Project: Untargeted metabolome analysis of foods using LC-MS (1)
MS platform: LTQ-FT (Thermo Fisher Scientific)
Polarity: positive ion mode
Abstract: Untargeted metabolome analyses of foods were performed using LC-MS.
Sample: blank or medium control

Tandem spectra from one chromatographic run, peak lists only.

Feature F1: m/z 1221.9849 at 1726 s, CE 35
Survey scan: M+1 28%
STRONG: 1090.1080 990.0887 878.3027 | MEDIUM: 1177.3293 1157.4696 1139.8574 1091.2906 991.1014 978.3999 977.7783 938.3306 890.1123 877.6904 778.4208 766.0688 644.4677 570.5247 | WEAK: 1070.0914 970.1842 665.0873 655.0705 422.0046

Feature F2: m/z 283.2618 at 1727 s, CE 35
STRONG: 265.1616 247.2525 | MEDIUM: 242.0196 241.2058 227.1826 212.8555 199.1064 184.8780 152.9798 121.0205 | WEAK: 238.9259 235.9857 219.2067 209.0271 177.1285 169.0503 151.1302 143.1129 135.1112 132.8538 130.9959 81.0052

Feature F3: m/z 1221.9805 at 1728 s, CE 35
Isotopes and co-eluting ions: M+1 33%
STRONG: 1090.1272 990.0059 | MEDIUM: 1156.8112 1090.9355 991.2131 978.9852 977.9725 891.2817 889.8900 879.2247 866.3126 858.0679 778.0461 766.3848 758.1379 | WEAK: 958.1720 653.9116 514.1514

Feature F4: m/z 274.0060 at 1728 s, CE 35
STRONG: 255.7261 163.0576

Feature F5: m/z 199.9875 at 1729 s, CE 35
STRONG: 158.9253 | WEAK: 183.0105 96.9217

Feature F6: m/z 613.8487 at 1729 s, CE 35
STRONG: 605.4537 593.3808

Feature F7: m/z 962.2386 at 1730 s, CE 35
STRONG: 650.1242

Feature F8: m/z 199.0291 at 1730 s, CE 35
STRONG: 157.9694 | MEDIUM: 181.0768 180.0832 125.0248 121.0834 110.9164 99.8519 96.9529 95.0333 84.9111 83.0180 68.9415 | WEAK: 127.9629 114.0956 110.0273 108.9363 106.8711 93.1282 80.9470 79.0971 74.1063 70.8837

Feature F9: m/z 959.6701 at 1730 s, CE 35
STRONG: 270.4796

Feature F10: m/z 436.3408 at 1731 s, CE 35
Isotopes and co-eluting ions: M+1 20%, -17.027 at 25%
STRONG: 391.1836 | MEDIUM: 419.0977 | WEAK: 394.2973 376.9671 308.2805 260.7846 149.0425

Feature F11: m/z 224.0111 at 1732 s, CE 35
STRONG: 207.0136 182.9159 | MEDIUM: 208.1838 206.0062 200.8115 | WEAK: 205.1280 202.9939 196.1334 192.9790 179.9953 179.0305 178.0692 168.1721

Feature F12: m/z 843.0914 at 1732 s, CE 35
STRONG: 831.2202 821.8575 814.5665 797.0836 699.4136 237.0960 | MEDIUM: 806.4617

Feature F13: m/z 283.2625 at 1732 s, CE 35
STRONG: 265.0866 168.9429 | MEDIUM: 241.7950 226.8094 223.2543 205.2617 191.0012 135.0025 111.1428 | WEAK: 166.7973 140.8369 133.1787 109.0164 94.9305 88.8792

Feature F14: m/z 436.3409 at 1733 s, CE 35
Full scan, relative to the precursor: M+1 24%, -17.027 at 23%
STRONG: 390.9671 | MEDIUM: 259.9185 | WEAK: 318.1627 279.2796 261.0363 166.8743

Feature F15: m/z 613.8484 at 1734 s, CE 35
STRONG: 586.9404 550.0309 542.6423

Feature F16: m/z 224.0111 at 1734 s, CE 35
STRONG: 207.1221 182.9619 | MEDIUM: 206.0591 177.1064 | WEAK: 203.9132 193.1271 188.8069 148.0908 98.9876

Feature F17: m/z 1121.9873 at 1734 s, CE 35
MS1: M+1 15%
STRONG: 990.1313 878.0642 | MEDIUM: 991.2643 889.8276 878.9537 778.1771 678.2955 666.0627 524.3630 | WEAK: 970.2281 890.4705 869.7488 766.0560 565.9496 546.3367

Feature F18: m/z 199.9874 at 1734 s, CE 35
STRONG: 158.8711 | WEAK: 182.2207 83.0096

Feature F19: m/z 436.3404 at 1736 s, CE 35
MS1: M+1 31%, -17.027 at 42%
STRONG: 391.0759 | WEAK: 423.4562 419.2277 418.1380 413.0045 395.9228 325.2035 322.8211 278.8464 260.9453 260.3028 227.2765

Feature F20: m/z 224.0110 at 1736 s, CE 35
STRONG: 207.1387 182.9172 | MEDIUM: 206.0109 194.8998 | WEAK: 198.8995 196.1302 188.1177 181.8504 180.0737 173.9132 171.9407 165.0909

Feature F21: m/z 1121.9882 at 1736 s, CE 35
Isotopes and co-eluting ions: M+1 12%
STRONG: 990.1006 890.1193 878.0728 | MEDIUM: 930.8905 870.2893 778.3646 777.7246 764.9562

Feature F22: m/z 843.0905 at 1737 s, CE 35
STRONG: 820.7291 | MEDIUM: 332.1318

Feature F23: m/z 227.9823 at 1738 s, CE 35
STRONG: 186.8898 | WEAK: 210.9476

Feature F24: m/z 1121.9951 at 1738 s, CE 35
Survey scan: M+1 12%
STRONG: 991.3873 990.0398 891.0325 890.1790 879.0472 878.0017 778.0328 | MEDIUM: 1086.0286 567.2780 508.6578

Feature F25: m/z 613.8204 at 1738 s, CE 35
STRONG: 597.2247 | MEDIUM: 594.6877 229.2151

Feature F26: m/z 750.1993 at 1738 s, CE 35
STRONG: 690.8260 638.0134 203.6971

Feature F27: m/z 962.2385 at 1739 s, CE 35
STRONG: 944.8253 820.4209 649.9410

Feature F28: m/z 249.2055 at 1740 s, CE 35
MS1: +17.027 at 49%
STRONG: 172.9756 114.9584 | MEDIUM: 231.1004 193.1480 174.9042 116.9613 | WEAK: 204.9361 202.7730 109.0905 96.8976

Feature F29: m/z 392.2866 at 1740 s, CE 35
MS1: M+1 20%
STRONG: 350.9795 279.9455 279.1183 167.9485 149.9343 148.9509 | MEDIUM: 374.0203 347.0384 322.0271 302.8215 260.0205

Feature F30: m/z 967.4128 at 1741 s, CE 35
STRONG: 863.0010

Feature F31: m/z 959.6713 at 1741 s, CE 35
STRONG: 941.4953 913.6918 906.4570 562.0536

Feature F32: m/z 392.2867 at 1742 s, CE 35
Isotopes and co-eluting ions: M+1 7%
STRONG: 280.0734 279.1990 150.0319 149.0045 | MEDIUM: 355.9509 347.1707 317.9556 271.2665 262.1653 261.2199 167.8705 167.0352 | WEAK: 345.9334

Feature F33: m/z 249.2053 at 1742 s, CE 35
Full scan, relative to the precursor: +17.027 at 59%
STRONG: 172.9316 | MEDIUM: 193.0965 174.7936 116.8524 | WEAK: 228.1996 225.9594 221.1278 209.1302 207.8676 207.0504 202.9892 191.0520 179.1922 153.0589 132.8645 127.0089 100.9832

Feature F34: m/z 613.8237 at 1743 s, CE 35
STRONG: 560.2231

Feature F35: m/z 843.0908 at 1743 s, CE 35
STRONG: 807.5251

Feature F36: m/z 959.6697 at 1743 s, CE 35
STRONG: 904.4633 902.3602 | MEDIUM: 555.8398

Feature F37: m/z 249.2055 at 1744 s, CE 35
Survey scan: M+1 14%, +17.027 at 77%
STRONG: 173.0552 | MEDIUM: 231.0772 221.0847 202.9050 174.8854 114.8522 | WEAK: 206.9531 193.1571 161.1393 132.9512 123.0756 113.1112 100.9733

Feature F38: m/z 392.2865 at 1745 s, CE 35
STRONG: 375.1660 279.2836 166.9324 148.9383 | MEDIUM: 374.2379 307.0816 302.9550 301.8208 280.1618 167.9261 150.0096 | WEAK: 347.9762 260.9499

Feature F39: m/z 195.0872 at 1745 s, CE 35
STRONG: 137.9337 | WEAK: 177.0778 166.9150 153.8845 139.1155 135.1300 132.9142 89.1159

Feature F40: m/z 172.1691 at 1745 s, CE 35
STRONG: 130.8305 | WEAK: 155.1388 150.8944 89.0534

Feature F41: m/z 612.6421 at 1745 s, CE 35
STRONG: 533.4585 357.1863

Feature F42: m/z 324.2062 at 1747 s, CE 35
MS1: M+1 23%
STRONG: 268.2228 | WEAK: 212.1230

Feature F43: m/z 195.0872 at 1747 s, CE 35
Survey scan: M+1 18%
STRONG: 138.0743 | MEDIUM: 177.0861 153.8733 132.8589 | WEAK: 167.0777 139.0110 109.9989

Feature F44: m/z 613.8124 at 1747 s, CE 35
STRONG: 540.0438

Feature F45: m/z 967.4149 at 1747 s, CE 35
STRONG: 949.2624 946.4625

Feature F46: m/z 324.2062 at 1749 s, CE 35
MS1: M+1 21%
STRONG: 268.1895 | WEAK: 212.0806

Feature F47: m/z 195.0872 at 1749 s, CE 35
STRONG: 138.0746 | MEDIUM: 153.9226 | WEAK: 176.9619 167.1011 163.1871 151.0380 139.1700 133.0647 88.9744

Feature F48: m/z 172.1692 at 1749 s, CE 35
STRONG: 153.8411 130.8645 | MEDIUM: 112.2104 | WEAK: 144.1346 83.5198

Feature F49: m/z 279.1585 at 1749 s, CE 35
STRONG: 204.7663 | MEDIUM: 261.1907 237.9504 234.9854 148.9798 | WEAK: 238.8668 237.0916 222.9216 192.8471 191.0943 167.0182 155.1689 151.1248 131.1261 100.9551

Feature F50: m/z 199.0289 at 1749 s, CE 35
STRONG: 157.9563 | MEDIUM: 181.2355 125.0604 110.9330 94.9719 93.0432 83.0180 78.8885 | WEAK: 136.1416 127.9979 118.9343 115.1191 113.8456 108.0143 106.9547 99.9330 98.9858 98.0896 85.0075

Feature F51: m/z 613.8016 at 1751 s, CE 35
STRONG: 485.8028 395.0902

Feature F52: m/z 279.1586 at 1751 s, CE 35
STRONG: 204.7670 | MEDIUM: 260.9489 237.8652 166.9179 149.0020 | WEAK: 262.1932 239.1509 237.1766 235.9055 235.2072 232.9719 222.8487 207.2045 201.0886

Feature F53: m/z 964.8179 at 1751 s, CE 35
STRONG: 929.1772 918.5208 768.8858 | MEDIUM: 936.6653

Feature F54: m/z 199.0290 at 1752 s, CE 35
STRONG: 157.9989 110.9212 97.0240 | MEDIUM: 181.0537 163.1154 139.0161 128.1272 125.8737 122.0206 121.0585 106.9835 95.1232 92.9904 86.0538 82.9344 81.0087 78.9689 68.9417 | WEAK: 127.1029 123.8871 113.8522 111.9744

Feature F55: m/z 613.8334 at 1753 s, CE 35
STRONG: 599.4382 528.4183 521.0485 504.6078 419.6538 339.0758 208.1165 | MEDIUM: 595.7404

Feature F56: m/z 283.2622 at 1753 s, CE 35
STRONG: 265.3158 | MEDIUM: 267.2138 259.7551 240.8613 239.1756 236.9231 225.1761 223.9978 194.9545 191.0170 163.0638 151.0781 133.0858 120.9884 106.9747 | WEAK: 171.1382 108.9775 98.9673

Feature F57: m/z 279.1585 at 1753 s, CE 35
STRONG: 204.7681 | MEDIUM: 223.1112 148.9778 95.0118 | WEAK: 261.0855 256.8943 235.8882 234.9714 233.0154 186.9262 171.1030 169.8933 166.8794 153.1421

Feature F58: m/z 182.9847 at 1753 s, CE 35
STRONG: 141.9108 | WEAK: 165.0387 159.7881

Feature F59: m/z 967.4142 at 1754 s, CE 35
STRONG: 922.6917 618.0688

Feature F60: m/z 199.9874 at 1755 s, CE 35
STRONG: 158.8963 | WEAK: 182.0340 172.1347 171.2115 122.0403 120.9978

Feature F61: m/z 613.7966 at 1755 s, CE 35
STRONG: 595.9411 595.0804 586.8568 584.1712 577.0920 570.9893 568.1149 392.0292 | MEDIUM: 358.7238

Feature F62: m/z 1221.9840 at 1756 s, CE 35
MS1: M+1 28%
STRONG: 1090.8916 1090.0103 990.2029 978.0420 890.2572 878.0127 | MEDIUM: 1169.4714 1091.5953 991.0488 979.3585 778.3527 766.1376 666.4025 654.0651 | WEAK: 1202.1121 1071.1133 879.2362 786.4163 779.0973 647.1182 646.0680 422.2144

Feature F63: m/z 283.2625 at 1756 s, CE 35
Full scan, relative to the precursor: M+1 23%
STRONG: 265.1915 247.2901 | MEDIUM: 267.8977 267.2189 252.9988 242.1925 239.1362 223.1132 191.1730 183.0596 171.0096 164.9888 141.1402 125.0318 111.0234 96.9684 81.1037 | WEAK: 255.1791 224.7562 198.8966 132.9995 83.0733
